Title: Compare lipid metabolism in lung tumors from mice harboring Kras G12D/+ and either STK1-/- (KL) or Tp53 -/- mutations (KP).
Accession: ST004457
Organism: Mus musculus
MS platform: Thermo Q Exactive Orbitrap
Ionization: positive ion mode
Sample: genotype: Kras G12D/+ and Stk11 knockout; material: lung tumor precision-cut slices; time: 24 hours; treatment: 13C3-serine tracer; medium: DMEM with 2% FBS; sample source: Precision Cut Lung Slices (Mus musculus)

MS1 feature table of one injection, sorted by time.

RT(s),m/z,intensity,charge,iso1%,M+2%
446,331.320,5.8e5,1,20,-
446,495.309,5.1e5,-,-,-
447,475.297,2.5e6,1,26,-
447,285.242,1.6e6,1,17,-
447,376.318,1.5e6,1,24,-
447,492.324,1.0e6,1,29,-
447,680.449,7.7e5,1,34,-
447,436.282,5.4e5,1,26,-
447,434.311,5.0e5,1,23,-
447,476.274,3.0e6,1,22,5
447,303.253,1.1e6,1,20,-
447,622.371,8.5e5,1,36,-
448,325.235,1.2e6,1,18,-
448,524.452,5.9e5,1,30,-
448,302.305,1.5e6,-,-,-
448,304.312,1.1e6,1,16,-
448,674.483,1.0e6,1,39,9
448,679.439,7.3e5,-,-,-
448,560.382,6.7e5,1,25,-
448,504.308,6.6e5,1,25,-
448,472.330,6.0e5,1,23,-
448,436.399,5.5e5,1,23,-
448,480.426,5.3e5,1,30,-
449,480.308,2.3e6,1,24,5
449,516.356,9.6e5,1,27,-
449,392.373,7.2e5,1,17,-
449,526.431,6.6e5,1,32,-
449,326.305,2.0e6,1,20,-
449,308.294,1.9e6,1,21,-
450,409.331,2.1e6,1,25,-
450,360.362,2.0e6,1,28,5
450,348.287,7.1e5,1,22,-
450,431.313,4.9e5,1,34,-
450,688.499,5.9e5,1,45,12
451,275.258,1.5e6,1,17,-
451,365.266,6.3e5,1,20,-
451,343.284,5.4e5,1,23,-
452,636.387,9.2e5,1,34,7
452,636.423,1.2e6,1,37,9
452,324.326,1.1e6,1,21,-
